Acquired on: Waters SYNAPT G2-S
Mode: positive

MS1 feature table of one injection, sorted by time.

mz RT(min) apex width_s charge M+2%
413.1781 17.04 1.3e3 117 - -
177.1117 17.04 1.3e3 265 - -
311.2030 17.04 1.1e3 37 - -
107.0857 17.04 1.0e3 206 - -
849.3793 17.04 9.8e2 188 - -
561.1927 17.04 9.6e2 155 - -
739.2736 17.04 8.6e2 130 - -
325.3273 17.04 7.9e2 75 - -
848.2353 17.12 3.3e3 244 - -
615.1789 17.12 2.3e3 193 - -
489.0526 17.12 2.1e3 219 - -
133.0860 17.12 2.0e3 230 - -
214.2523 17.12 1.8e3 273 - -
748.2628 17.12 1.5e3 159 - -
784.1897 17.12 1.4e3 83 - -
352.3190 17.12 1.2e3 173 - -
643.1269 17.12 1.1e3 59 - -
166.1588 17.12 1.0e3 223 - -
153.0904 17.12 6.6e2 29 - -
533.1045 17.18 4.1e3 340 - -
679.2443 17.18 2.5e3 256 - -
755.3003 17.18 2.4e3 180 1 -
666.1858 17.18 2.3e3 188 - -
495.1618 17.18 2.2e3 206 - -
551.5007 17.18 1.9e3 80 - -
149.0596 17.18 1.8e3 235 - -
662.2170 17.18 1.8e3 76 - -
730.1863 17.18 1.6e3 24 - -
687.1593 17.18 1.5e3 273 - -
415.2498 17.18 9.4e2 88 - -
603.5308 17.18 9.3e2 100 - -
704.1418 17.18 8.0e2 43 - -
831.2259 17.26 5.3e3 235 - -
519.1356 17.26 3.7e3 193 - -
802.3381 17.26 2.3e3 185 - -
721.2718 17.26 1.8e3 42 - -
475.1497 17.26 1.5e3 29 - -
751.2258 17.26 9.0e2 37 - -
236.1638 17.26 8.2e2 55 - -
653.1798 17.26 7.8e2 97 - -
123.0804 17.26 6.1e2 38 - -
227.1824 17.32 1.7e3 223 - -
551.4967 17.32 1.6e3 47 - -
635.1719 17.32 1.5e3 206 - -
774.2219 17.32 1.3e3 214 - -
836.1830 17.32 8.8e2 55 - -
668.6133 17.32 8.3e2 83 - -
549.4846 17.32 7.7e2 21 - -
848.2479 17.38 1.5e3 38 - -
744.2180 17.38 1.4e3 59 - -
297.2162 17.38 1.3e3 189 - -
210.1845 17.38 1.1e3 227 - -
206.1170 17.38 1.1e3 159 - -
579.2218 17.38 9.9e2 67 - -
709.2083 17.38 9.9e2 209 - -
474.2302 17.38 9.2e2 62 - -
102.0915 17.38 8.2e2 54 - -
793.2552 17.38 7.0e2 33 - -
840.3903 17.47 2.1e3 194 - -
327.1998 17.47 1.9e3 235 - -
609.1573 17.47 1.6e3 213 - -
323.1951 17.47 1.6e3 406 - -
717.2390 17.47 1.3e3 43 - -
692.2385 17.47 1.1e3 100 - -
787.3045 17.47 1.0e3 59 - -
667.1875 17.47 8.6e2 42 - -
225.1953 17.47 7.3e2 75 - -
290.1736 17.47 6.6e2 33 - -
700.1794 17.53 1.9e3 47 - -
593.1524 17.53 1.5e3 88 - -
787.6069 17.53 1.1e3 160 - -
607.3874 17.53 1.0e3 202 - -
176.1067 17.53 6.2e2 50 - -
358.0665 17.61 1.6e3 197 - -
731.1986 17.61 1.6e3 67 - -
761.3210 17.61 1.3e3 151 - -
455.3102 17.61 1.3e3 126 - -
411.2849 17.61 1.3e3 155 - -
745.2346 17.61 1.2e3 55 - -
717.2594 17.61 1.1e3 42 - -
743.2319 17.67 3.0e3 102 - -
768.3038 17.67 2.4e3 264 - -
819.2262 17.67 1.5e3 181 - -
521.1339 17.67 1.5e3 193 - -
769.2795 17.67 1.2e3 142 - -
212.2365 17.67 9.6e2 104 - -
252.1952 17.67 9.3e2 159 - -
416.3711 17.67 9.0e2 227 - -
283.2622 17.67 7.6e2 67 - -
125.0600 17.67 6.7e2 29 - -
784.2021 17.67 6.4e2 26 - -
416.0347 17.75 2.9e3 180 - -
701.2251 17.75 1.1e3 47 - -
609.1636 17.75 1.1e3 45 - -
774.1941 17.75 1.0e3 33 - -
640.1897 17.75 9.5e2 164 - -
346.3080 17.75 9.1e2 37 - -
783.1870 17.81 3.1e3 192 - -
578.2135 17.81 1.4e3 80 - -
824.2835 17.81 1.4e3 59 - -
687.2382 17.81 1.3e3 110 - -
539.1727 17.81 9.5e2 34 - -
675.2361 17.81 8.7e2 42 - -
220.1690 17.81 8.3e2 197 - -
838.2254 17.81 6.9e2 24 - -
787.3209 17.87 1.7e3 163 - -
725.1465 17.87 1.5e3 185 - -
242.2832 17.87 1.1e3 219 - -
690.2514 17.87 8.1e2 71 - -
757.2413 17.87 7.9e2 97 - -
579.5320 17.87 6.1e2 45 - -
689.1942 17.96 3.2e3 197 - -
738.2705 17.96 1.6e3 202 - -
770.2631 17.96 1.3e3 76 - -
739.1477 17.96 9.1e2 47 - -
816.2066 17.96 8.4e2 24 - -
468.0750 17.96 8.1e2 33 - -
805.2158 17.96 6.7e2 62 - -
803.2328 18.02 1.6e3 42 - -
195.1565 18.02 1.3e3 232 - -
138.0913 18.02 1.3e3 252 - -
558.0911 18.02 9.7e2 45 - -
380.2922 18.02 9.5e2 43 - -
822.7480 18.02 8.6e2 54 - -
825.3064 18.02 8.3e2 33 - -
800.3321 18.02 8.2e2 24 - -
839.2651 18.02 7.3e2 59 - -
786.5952 18.10 2.0e3 168 - -
371.2258 18.10 1.5e3 240 - -
743.3013 18.10 1.3e3 37 - -
705.1753 18.10 1.0e3 273 - -
413.1788 18.10 1.0e3 47 - -
735.2570 18.10 8.2e2 62 - -
790.2035 18.10 6.9e2 42 - -
283.1742 18.16 1.2e3 173 - -
237.1954 18.16 1.2e3 265 - -
835.1890 18.16 1.2e3 42 - -
347.3056 18.16 1.1e3 235 - -
812.2724 18.16 9.5e2 62 - -
578.2326 18.16 9.2e2 24 - -
772.1793 18.24 2.1e3 147 - -
823.1768 18.24 1.9e3 164 - -
618.0970 18.24 1.8e3 126 - -
152.1069 18.24 1.6e3 230 - -
594.2754 18.24 1.3e3 156 - -
765.2726 18.24 1.2e3 88 - -
181.1329 18.24 8.0e2 80 - -
303.1207 18.24 7.4e2 21 - -
764.2791 18.30 2.3e3 100 - -
803.2219 18.30 2.2e3 24 - -
210.1565 18.30 1.6e3 171 - -
807.2959 18.30 1.5e3 134 1 -
801.2068 18.30 1.3e3 139 - -
787.2552 18.30 7.9e2 42 - -
649.2392 18.30 6.7e2 67 - -
417.0317 18.36 1.5e3 105 - -
774.1995 18.36 1.2e3 29 - -
823.3658 18.36 1.0e3 59 - -
769.2761 18.36 9.3e2 47 - -
167.1544 18.36 7.7e2 29 - -
181.1580 18.36 7.0e2 29 - -
225.1956 18.36 6.6e2 42 - -
704.1418 18.45 8.6e2 83 - -
667.1893 18.45 7.0e2 38 - -
722.2439 18.45 6.9e2 33 - -
150.0265 18.45 6.6e2 47 - -
743.1949 18.51 3.4e3 118 - -
747.2604 18.51 2.4e3 97 1 -
836.1783 18.51 1.1e3 64 - -
499.1501 18.51 1.0e3 280 - -
717.2128 18.51 8.4e2 50 - -
581.1436 18.51 8.2e2 43 - -
496.1642 18.51 7.9e2 83 - -
305.1828 18.51 7.4e2 42 - -
849.2385 18.59 1.5e3 126 - -
745.2228 18.59 1.1e3 43 - -
805.2542 18.59 1.1e3 114 - -
430.3863 18.59 1.0e3 118 - -
773.1758 18.59 9.4e2 22 - -
309.1855 18.59 8.7e2 45 - -
795.1261 18.59 6.8e2 26 - -
125.0712 18.65 1.3e3 277 - -
699.2065 18.65 8.5e2 29 - -
659.0679 18.65 7.4e2 29 - -
513.1331 18.65 6.9e2 72 - -
661.1481 18.73 4.8e3 353 1 -
730.1937 18.73 3.7e3 177 - -
773.2146 18.73 3.5e3 210 - -
835.1771 18.73 2.9e3 130 - -
679.1269 18.73 2.6e3 121 - -
803.2235 18.73 2.4e3 123 1 -
723.2838 18.73 2.0e3 34 - -
802.3448 18.73 1.5e3 67 - -
662.2212 18.73 1.5e3 59 - -
661.1039 18.73 1.2e3 38 - -
727.2355 18.73 9.7e2 33 - -
808.2978 18.73 9.6e2 142 - -
671.1862 18.73 9.6e2 230 - -
745.2072 18.73 9.2e2 34 - -
622.2428 18.73 7.9e2 29 - -
711.1893 18.73 7.5e2 29 - -
755.1659 18.73 7.5e2 43 - -
824.1769 18.73 6.9e2 59 - -
725.2151 18.79 3.1e3 190 1 -
842.2725 18.79 2.2e3 62 - -
703.1380 18.79 2.2e3 261 - -
785.2256 18.79 1.7e3 47 - -
825.1373 18.79 1.5e3 201 - -
755.1174 18.79 1.2e3 38 - -
769.3099 18.79 1.0e3 88 - -
756.3043 18.79 7.5e2 62 - -
721.1480 18.86 3.2e3 269 1 -
648.1150 18.86 2.8e3 173 - -
825.2711 18.86 2.4e3 104 - -
744.1948 18.86 1.2e3 256 - -
722.2544 18.86 1.1e3 34 - -
224.1274 18.86 6.6e2 97 - -
823.2670 18.94 5.6e3 180 - -
782.2455 18.94 1.9e3 93 - -
793.1663 18.94 1.7e3 72 - -
823.1858 18.94 1.6e3 42 - -
683.1916 18.94 1.2e3 55 - -
765.1727 18.94 1.1e3 125 - -
675.2303 18.94 9.9e2 59 - -
812.2817 18.94 8.6e2 26 - -
372.3295 18.94 7.0e2 50 - -
600.1152 19.00 2.1e3 121 - -
774.2126 19.00 1.8e3 142 1 -
631.1420 19.00 1.6e3 164 - -
772.1889 19.00 1.5e3 38 - -
689.2045 19.00 1.4e3 33 - -
714.2206 19.00 1.4e3 105 - -
744.2037 19.00 1.2e3 126 - -
803.3258 19.00 1.0e3 42 - -
624.1706 19.00 9.9e2 29 - -
512.0987 19.00 7.4e2 63 - -
283.2616 19.00 6.5e2 37 - -
764.2696 19.08 2.5e3 50 - -
661.1143 19.08 2.1e3 92 - -
819.2355 19.08 1.6e3 67 - -
757.1841 19.08 1.5e3 152 - -
731.1831 19.08 1.5e3 55 - -
520.1379 19.08 1.4e3 88 - -
837.2176 19.08 1.2e3 52 - -
722.2717 19.08 1.1e3 201 - -
558.0865 19.08 9.6e2 29 - -
709.2638 19.08 9.2e2 55 - -
735.1659 19.08 8.6e2 92 - -
838.2417 19.08 7.8e2 52 - -
755.3028 19.14 1.6e3 139 - -
691.2391 19.14 1.5e3 101 - -
679.1155 19.14 1.3e3 38 - -
661.3781 19.14 9.0e2 80 - -
756.1263 19.14 8.0e2 29 - -
743.3037 19.14 7.8e2 37 - -
345.2026 19.14 7.7e2 33 - -
757.2494 19.14 6.8e2 24 - -
176.1066 19.14 6.7e2 71 - -
347.1806 19.14 5.6e2 29 - -
700.1690 19.22 3.9e3 164 - -
739.1499 19.22 1.5e3 75 - -
687.1649 19.22 1.5e3 45 - -
829.2424 19.22 1.3e3 143 - -
593.1537 19.22 9.5e2 29 - -
393.2094 19.22 7.6e2 42 - -
184.1692 19.28 8.2e2 306 - -
715.1842 19.28 7.5e2 24 - -
537.2090 19.28 7.2e2 43 - -
675.1628 19.28 6.4e2 21 - -
743.1842 19.35 2.9e3 59 - -
558.0927 19.35 1.9e3 93 - -
662.2146 19.35 1.2e3 193 - -
807.2842 19.35 1.1e3 105 - -
124.0869 19.35 9.4e2 126 - -
599.1579 19.35 7.5e2 38 - -
589.1068 19.35 7.2e2 75 - -
690.2523 19.35 6.9e2 71 - -
557.0910 19.43 3.1e3 147 - -
731.1910 19.43 2.5e3 185 1 -
782.2525 19.43 2.0e3 21 - -
768.3119 19.43 1.6e3 63 - -
679.2376 19.43 1.6e3 126 - -
555.1229 19.43 1.5e3 320 - -
721.2405 19.43 1.1e3 97 - -
773.1788 19.43 1.0e3 97 - -
358.0664 19.43 8.3e2 33 - -
683.2085 19.43 8.2e2 24 - -
415.2520 19.43 7.3e2 34 - -
827.2989 19.43 6.7e2 26 - -
716.1771 19.43 6.5e2 26 - -
632.1459 19.43 6.4e2 33 - -
691.2292 19.49 8.7e2 33 - -
825.2448 19.49 8.5e2 45 - -
402.3557 19.49 8.4e2 135 - -
139.1234 19.49 7.8e2 140 - -
783.1402 19.57 2.5e3 97 - -
841.1569 19.57 2.3e3 93 - -
811.1326 19.57 2.0e3 97 - -
679.2489 19.57 1.7e3 76 - -
848.2234 19.57 1.5e3 50 - -
769.2414 19.57 1.2e3 223 - -
774.1891 19.57 9.7e2 71 - -
212.2002 19.57 9.6e2 230 - -
824.1823 19.57 8.7e2 88 - -
839.2668 19.57 8.6e2 71 - -
800.3259 19.57 8.0e2 38 - -
230.1509 19.57 7.0e2 67 - -
577.2361 19.57 6.4e2 33 - -
268.9774 19.57 6.0e2 34 - -
739.2699 19.57 5.9e2 33 - -
803.2303 19.63 1.9e3 55 - -
825.2893 19.63 1.5e3 63 - -
583.1752 19.63 1.1e3 113 - -
328.2100 19.63 8.5e2 25 - -
692.1415 19.63 7.8e2 38 - -
400.3570 19.63 7.0e2 26 - -
842.2827 19.71 2.1e3 156 - -
811.2658 19.71 1.7e3 197 - -
739.1605 19.71 1.4e3 38 - -
836.1802 19.71 1.3e3 59 - -
325.3274 19.71 1.0e3 181 - -
813.2720 19.71 9.9e2 64 - -
701.2173 19.71 8.5e2 67 - -
523.3000 19.71 8.3e2 173 - -
289.1406 19.71 7.2e2 33 - -
687.2386 19.71 6.8e2 17 - -
470.1121 19.71 6.3e2 21 - -
539.1522 19.78 1.7e3 29 - -
683.1978 19.78 1.4e3 29 - -
726.2210 19.78 1.4e3 64 - -
757.1228 19.78 1.0e3 122 - -
393.2061 19.78 9.7e2 114 - -
482.1859 19.78 7.9e2 63 - -
237.2315 19.78 7.2e2 202 - -
671.1832 19.78 6.5e2 38 - -
601.1211 19.78 6.5e2 33 - -
223.0624 19.78 6.0e2 38 - -
803.3378 19.84 1.1e3 55 - -
725.1508 19.84 1.1e3 131 - -
784.1421 19.84 1.0e3 143 - -
757.2381 19.84 9.0e2 59 - -
305.1828 19.84 7.1e2 50 - -
842.1527 19.84 7.1e2 45 - -
617.1301 19.84 6.4e2 38 - -
522.5924 19.84 5.6e2 21 - -
686.2332 19.92 1.6e3 71 - -
738.2787 19.92 1.2e3 52 - -
825.3082 19.92 8.2e2 59 - -
512.1015 19.92 7.6e2 42 - -
815.2186 19.92 7.1e2 47 - -
715.1729 19.98 1.4e3 214 - -
689.1939 19.98 1.4e3 59 - -
831.2105 19.98 1.3e3 50 - -
661.1259 19.98 1.1e3 51 - -
430.3862 19.98 8.8e2 97 - -
658.0736 19.98 8.5e2 261 - -
800.3303 19.98 7.5e2 21 - -
285.2026 19.98 6.9e2 55 - -
743.1670 20.06 1.2e3 47 - -
273.1656 20.06 1.1e3 240 - -
726.2124 20.06 8.8e2 33 - -
765.2791 20.06 7.9e2 43 - -
743.2123 20.12 3.7e3 59 - -
539.1601 20.12 1.8e3 21 - -
683.2022 20.12 1.3e3 112 - -
819.2255 20.12 1.2e3 95 - -
600.1241 20.12 8.0e2 24 - -
807.2304 20.12 6.9e2 55 - -
521.1339 20.12 5.9e2 38 - -
657.0709 20.21 2.6e3 335 - -
721.2518 20.21 1.9e3 16 - -
663.4552 20.21 1.6e3 21 - -
773.2232 20.21 1.3e3 47 - -
609.1576 20.21 1.1e3 100 - -
691.2344 20.21 1.0e3 122 - -
801.1949 20.21 8.7e2 59 - -
550.1486 20.21 7.4e2 38 - -
359.2387 20.21 7.1e2 85 - -
687.2368 20.21 6.8e2 59 - -
825.2735 20.27 1.1e3 38 - -
708.2603 20.27 1.1e3 29 - -
701.0655 20.27 9.1e2 54 - -
509.3570 20.27 7.4e2 54 - -
285.2886 20.27 5.4e2 54 - -
789.2212 20.33 1.3e3 42 - -
567.1636 20.33 1.3e3 50 - -
841.1636 20.33 1.2e3 34 - -
769.3048 20.33 7.5e2 29 - -
739.2760 20.33 6.5e2 29 - -
513.1980 20.33 6.3e2 97 - -
823.3626 20.33 6.3e2 62 - -
639.1658 20.33 6.1e2 26 - -
825.1314 20.41 1.4e3 55 - -
345.2019 20.41 1.1e3 79 - -
539.3506 20.41 1.0e3 47 - -
401.2637 20.41 8.3e2 54 - -
737.1545 20.41 4.5e2 21 - -
773.2013 20.47 1.3e3 81 - -
785.2245 20.47 1.2e3 34 - -
607.2871 20.47 5.7e2 29 - -
